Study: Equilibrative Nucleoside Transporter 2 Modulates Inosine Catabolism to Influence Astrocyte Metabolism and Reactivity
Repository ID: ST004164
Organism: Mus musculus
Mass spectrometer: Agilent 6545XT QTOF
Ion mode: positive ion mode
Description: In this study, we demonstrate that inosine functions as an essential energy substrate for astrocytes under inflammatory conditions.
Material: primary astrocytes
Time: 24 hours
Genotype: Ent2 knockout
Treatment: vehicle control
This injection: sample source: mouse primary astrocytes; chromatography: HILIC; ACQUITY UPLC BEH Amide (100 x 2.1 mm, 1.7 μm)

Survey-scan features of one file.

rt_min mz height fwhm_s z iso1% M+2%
7.61 871.408 4.2e2 3 - - -
7.61 1071.706 4.0e2 2 - - -
7.61 1008.691 3.6e2 2 - - -
7.61 1018.898 3.2e2 2 - - -
7.61 139.076 2.6e2 3 - - -
7.62 835.248 7.0e2 4 3 92 -
7.64 857.469 4.3e2 5 - - -
7.64 156.148 3.7e2 4 - - -
7.65 955.074 3.3e2 3 - - -
7.66 116.071 3.4e2 4 - - -
7.67 132.076 3.7e2 4 - - -
7.67 375.098 3.7e2 34 - - -
7.68 123.116 3.4e2 2 - - -
7.69 84.045 2.6e2 4 - - -
7.70 111.080 5.1e2 4 - - -
7.71 482.270 1.5e3 9 - - -
7.71 830.755 9.3e2 3 - - -
7.71 175.119 8.1e2 25 - - -
7.71 82.998 4.1e2 11 - - -
7.71 180.998 3.6e2 7 - - -
7.71 712.791 3.5e2 2 - - -
7.72 712.220 1.3e3 4 - - -
7.72 712.506 1.2e3 4 - - -
7.72 712.363 1.1e3 5 - - -
7.72 830.588 5.6e2 3 3 140 -
7.72 831.089 5.2e2 2 - - -
7.72 711.931 4.5e2 2 - - -
7.72 996.905 2.7e2 2 - - -
7.73 712.077 8.8e2 3 - - -
7.74 712.649 5.4e2 4 - - -
7.74 218.185 5.1e2 41 - - -
7.74 153.138 4.2e2 71 - - -
7.74 110.071 7.3e2 104 - - -
7.74 130.159 4.2e2 6 - - -
7.75 113.115 3.3e2 16 - - -
7.77 483.273 3.4e2 6 - - -
7.77 250.987 2.7e2 2 - - -
7.78 132.076 4.3e2 17 - - -
7.78 82.998 2.8e2 4 - - -
7.79 79.054 3.8e2 19 - - -
7.79 116.071 3.3e2 24 - - -
7.80 180.998 3.2e2 10 - - -
7.80 157.169 3.1e2 4 - - -
7.82 130.159 2.6e2 3 - - -
7.83 128.126 3.4e2 21 - - -
7.84 109.065 3.0e2 3 - - -
7.85 130.142 6.0e2 59 - - -
7.85 99.099 4.2e2 16 - - -
7.85 781.423 4.1e2 4 - - -
7.85 156.147 4.0e2 12 - - -
7.86 205.035 2.7e2 6 - - -
7.87 172.181 3.3e2 21 - - -
7.87 229.155 3.2e2 4 - - -
7.87 84.045 2.7e2 7 - - -
7.88 100.075 3.1e2 5 - - -
7.89 127.075 3.4e2 22 - - -
7.89 247.183 2.9e2 5 - - -
7.92 957.296 3.7e2 6 - - -
7.93 139.075 3.6e2 12 - - -
7.93 111.080 5.0e2 12 - - -
7.93 421.329 2.6e2 4 - - -
7.96 107.086 3.0e2 7 - - -
7.96 153.091 2.9e2 7 - - -
7.96 137.097 2.6e2 4 - - -
7.98 147.169 4.4e2 80 - - -
7.98 857.068 3.2e2 5 - - -
7.98 100.075 2.4e2 3 - - -
7.99 205.035 2.7e2 4 - - -
8.00 956.961 4.3e2 17 - - -
8.01 859.869 3.6e2 5 - - -
8.02 206.653 5.6e2 16 - - -
8.03 954.629 4.1e2 11 - - -
8.03 140.126 3.0e2 4 - - -
8.03 1071.585 1.4e3 20 - - -
8.03 714.561 1.4e3 21 3 83 -
8.03 1071.460 1.3e3 24 - - -
8.03 1074.458 5.8e2 25 - - -
8.03 956.739 5.1e2 27 3 87 -
8.03 716.726 4.7e2 5 - - -
8.03 957.629 3.9e2 11 - - -
8.03 1076.456 3.4e2 4 - - -
8.03 165.054 2.4e2 3 - - -
8.04 1074.582 5.3e2 21 - - -
8.05 857.170 9.2e2 20 - - -
8.05 959.181 3.4e2 6 - - -
8.05 153.091 2.8e2 3 - - -
8.06 859.669 5.5e2 26 - - -
8.06 955.520 5.3e2 21 - - -
8.06 1224.667 2.8e2 4 - - -
8.07 180.997 3.9e2 9 - - -
8.07 156.148 3.4e2 19 - - -
8.08 955.075 1.2e3 22 - - -
8.08 955.298 9.8e2 20 - - -
8.08 1074.333 5.4e2 24 - - -
8.08 111.080 5.3e2 24 - - -
8.08 122.096 3.3e2 11 - - -
8.08 1076.955 2.5e2 5 - - -
8.08 857.371 1.6e3 21 - - -
8.08 857.271 1.3e3 19 - - -
8.08 857.671 1.2e3 19 - - -
8.08 779.975 1.0e3 17 - - -
8.08 716.560 4.4e2 18 - - -
8.08 716.475 3.5e2 12 - - -
8.09 954.963 1.3e3 19 - - -
8.09 1071.209 7.6e2 18 2 150 -
8.09 859.467 4.6e2 13 - - -
8.09 113.115 3.2e2 11 - - -
8.09 955.627 2.6e2 5 - - -
8.10 781.700 6.9e2 26 - - -
8.10 959.293 4.8e2 10 - - -
8.10 139.075 3.8e2 11 - - -
8.10 1224.237 3.7e2 6 - - -
8.11 779.884 1.4e3 20 - - -
8.11 1071.334 1.3e3 18 2 83 -
8.11 953.078 9.7e2 19 - - -
8.11 952.187 6.7e2 28 - - -
8.11 780.067 6.6e2 6 - - -
8.11 103.086 5.3e2 89 - - -
8.11 857.871 5.2e2 19 - - -
8.11 781.973 4.5e2 6 - - -
8.11 1076.453 3.2e2 3 - - -
8.12 857.471 1.6e3 22 - - -
8.12 955.186 1.1e3 19 - - -
8.12 781.517 7.7e2 13 - - -
8.12 859.769 7.0e2 16 - - -
8.12 781.792 5.9e2 21 - - -
8.12 715.062 5.4e2 18 - - -
8.12 783.060 4.6e2 10 - - -
8.12 783.241 3.3e2 7 - - -
8.13 1072.087 4.7e2 14 - - -
8.13 781.334 4.7e2 11 - - -
8.13 716.641 4.6e2 11 - - -
8.13 857.571 1.4e3 21 - - -
8.13 857.772 9.0e2 17 - - -
8.13 1074.207 8.0e2 13 - - -
8.13 909.828 7.5e2 7 - - -
8.13 781.427 6.5e2 21 - - -
8.13 781.882 4.8e2 19 - - -
8.13 130.159 4.4e2 26 - - -
8.13 1073.957 4.2e2 9 - - -
8.13 1224.523 3.9e2 15 - - -
8.14 1071.961 8.0e2 18 - - -
8.14 714.978 8.0e2 16 - - -
8.14 910.163 6.0e2 11 - - -
8.14 956.851 5.5e2 22 - - -
8.14 957.405 4.3e2 27 - - -
8.14 659.902 3.6e2 5 - - -
8.14 1023.681 3.5e2 8 - - -
8.14 109.064 3.4e2 16 - - -
8.14 818.848 3.2e2 4 - - -
8.15 910.051 1.1e3 6 - - -
8.15 781.609 9.1e2 19 - - -
8.15 1074.082 6.4e2 17 - - -
8.15 953.190 5.7e2 27 - - -
8.15 910.275 5.5e2 9 - - -
8.15 956.628 4.8e2 21 - - -
8.15 818.946 4.7e2 7 - - -
8.15 857.069 3.7e2 11 - - -
8.15 1224.666 3.6e2 6 - - -
8.15 781.244 2.7e2 9 - - -
8.16 954.741 6.2e2 20 - - -
8.16 744.772 4.4e2 6 - - -
8.17 954.852 1.2e3 19 - - -
8.17 909.940 1.1e3 9 - - -
8.17 957.295 5.6e2 15 - - -
8.17 819.246 5.4e2 7 - - -
8.17 957.516 5.4e2 14 - - -
8.17 714.392 5.3e2 11 - - -
8.17 1023.556 3.7e2 8 - - -
8.17 304.899 2.6e2 5 - - -
8.17 959.072 2.5e2 3 - - -
8.18 779.246 7.4e2 18 - - -
8.18 859.568 7.4e2 10 - - -
8.18 955.410 5.6e2 26 - - -
8.18 1071.084 3.4e2 11 - - -
8.18 909.718 4.7e2 7 - - -
8.18 1224.380 3.7e2 19 - - -
8.19 819.149 5.0e2 10 - - -
8.19 143.154 4.4e2 92 - - -
8.19 659.825 3.8e2 6 - - -
8.19 142.142 3.7e2 52 - - -
8.20 116.071 2.9e2 4 - - -
8.20 113.115 2.7e2 4 - - -
8.21 819.047 6.5e2 10 - - -
8.21 957.184 4.5e2 17 - - -
8.21 99.099 3.3e2 15 - - -
8.23 714.476 7.7e2 26 - - -
8.23 122.096 3.6e2 7 - - -
8.24 128.126 2.7e2 2 - - -
8.26 714.811 1.3e3 23 - - -
8.26 79.054 3.6e2 16 - - -
8.26 153.091 3.2e2 10 - - -
8.29 315.239 5.5e2 11 - - -
8.30 205.035 3.0e2 6 - - -
8.31 132.076 3.3e2 11 - - -
8.33 84.045 3.2e2 3 - - -
8.34 139.075 3.3e2 5 - - -
8.35 399.346 4.0e2 147 - - -
8.36 138.066 4.8e2 92 - - -
8.36 55.054 4.1e2 69 - - -
